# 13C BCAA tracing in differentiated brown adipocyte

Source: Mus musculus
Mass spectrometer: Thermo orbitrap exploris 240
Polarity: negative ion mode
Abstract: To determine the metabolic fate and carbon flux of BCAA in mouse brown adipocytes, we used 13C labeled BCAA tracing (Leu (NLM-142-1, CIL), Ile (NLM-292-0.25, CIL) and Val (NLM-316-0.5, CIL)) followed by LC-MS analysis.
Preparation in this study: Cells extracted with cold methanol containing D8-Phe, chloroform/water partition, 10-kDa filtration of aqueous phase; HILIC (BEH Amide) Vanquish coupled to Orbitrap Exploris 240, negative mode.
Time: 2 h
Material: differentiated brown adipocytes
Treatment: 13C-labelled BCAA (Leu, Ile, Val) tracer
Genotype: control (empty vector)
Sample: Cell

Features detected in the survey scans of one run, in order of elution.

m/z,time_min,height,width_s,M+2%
217.0659,0.26,8.3e4,8,-
217.0659,0.40,8.7e4,9,-
215.0328,0.53,6.9e5,1,-
87.0087,0.53,4.8e5,3,-
417.2102,0.53,4.6e5,2,-
114.9363,0.53,4.3e5,1,-
213.0557,0.53,3.7e5,1,-
253.2174,0.53,2.9e5,1,-
124.0074,0.53,2.5e5,2,-
229.0507,0.53,2.1e5,1,-
137.0244,0.53,1.9e5,1,-
435.2961,0.53,1.9e5,2,-
217.0298,0.53,1.9e5,1,-
134.0473,0.53,1.8e5,8,-
101.0244,0.53,1.6e5,2,-
168.9893,0.53,1.5e5,1,-
183.0047,0.53,1.5e5,3,-
123.9021,0.53,1.3e5,1,-
155.8741,0.53,1.2e5,1,-
71.0138,0.53,1.2e5,1,-
130.9573,0.53,9.9e4,3,-
178.8804,0.53,9.8e4,1,-
112.9993,0.53,9.7e4,9,-
143.1077,0.53,9.1e4,4,-
403.1945,0.53,8.9e4,1,-
197.0428,0.53,7.8e4,3,-
115.0037,0.53,7.5e4,1,-
96.0090,0.53,6.9e4,4,-
209.0853,0.54,9.9e5,1,-
465.3043,0.54,9.1e5,1,-
367.2156,0.54,9.0e5,1,-
187.0070,0.54,8.9e5,1,-
439.2733,0.54,7.5e5,1,-
365.2668,0.54,7.2e5,3,-
195.0696,0.54,6.2e5,1,-
126.9051,0.54,5.5e5,4,-
179.0561,0.54,5.3e5,2,-
323.1901,0.54,5.1e5,1,-
156.9908,0.54,5.1e5,12,-
281.2487,0.54,4.5e5,1,-
227.2017,0.54,4.3e5,4,-
241.2174,0.54,4.1e5,3,-
347.1504,0.54,3.6e5,1,-
307.1949,0.54,3.5e5,1,-
305.0820,0.54,3.4e5,1,-
395.2470,0.54,3.4e5,1,-
314.9388,0.54,3.1e5,2,-
269.2486,0.54,3.1e5,2,-
239.0773,0.54,3.1e5,4,-
350.1248,0.54,3.0e5,1,-
88.0040,0.54,2.8e5,4,-
479.2295,0.54,2.8e5,1,-
242.0518,0.54,2.8e5,1,-
321.2106,0.54,2.7e5,1,-
266.1475,0.54,2.7e5,1,-
367.3577,0.54,2.6e5,1,-
117.9287,0.54,2.5e5,11,-
311.2959,0.54,2.4e5,1,-
421.2264,0.54,2.2e5,1,-
75.0087,0.54,2.1e5,9,-
237.1167,0.54,2.1e5,1,-
188.0023,0.54,2.1e5,1,-
482.2039,0.54,2.0e5,1,-
463.3276,0.54,1.9e5,1,-
156.0014,0.54,1.9e5,24,-
297.2437,0.54,1.7e5,1,-
349.2411,0.54,1.7e5,3,-
312.2546,0.54,1.7e5,2,-
453.2889,0.54,1.7e5,1,-
96.9601,0.54,1.6e5,10,-
269.2124,0.54,1.5e5,4,-
223.1010,0.54,1.5e5,2,-
337.1329,0.54,1.4e5,1,-
368.2413,0.54,1.3e5,3,-
200.9864,0.54,1.3e5,4,-
317.2507,0.54,1.2e5,3,-
377.2362,0.54,1.2e5,2,-
395.3892,0.54,1.2e5,1,-
207.0696,0.54,1.1e5,1,-
136.1075,0.54,1.0e5,13,-
365.2360,0.54,1.0e5,1,-
80.9168,0.54,9.9e4,5,-
112.0037,0.54,9.8e4,3,-
165.0192,0.54,9.1e4,1,-
115.0401,0.54,9.0e4,4,-
215.0019,0.54,8.7e4,4,-
127.0013,0.54,8.6e4,2,-
201.9575,0.54,8.4e4,3,-
195.0176,0.54,8.0e4,3,-
161.0455,0.54,7.9e4,5,-
179.9890,0.54,8.3e5,13,-
421.2027,0.54,7.7e5,3,-
465.2889,0.54,5.4e5,2,-
181.0540,0.54,4.8e5,2,-
161.9136,0.54,3.5e5,4,-
424.1773,0.54,3.5e5,3,-
316.9361,0.54,3.3e5,2,-
213.9638,0.54,3.2e5,3,-
497.3152,0.54,3.2e5,1,-
279.1272,0.54,3.0e5,2,-
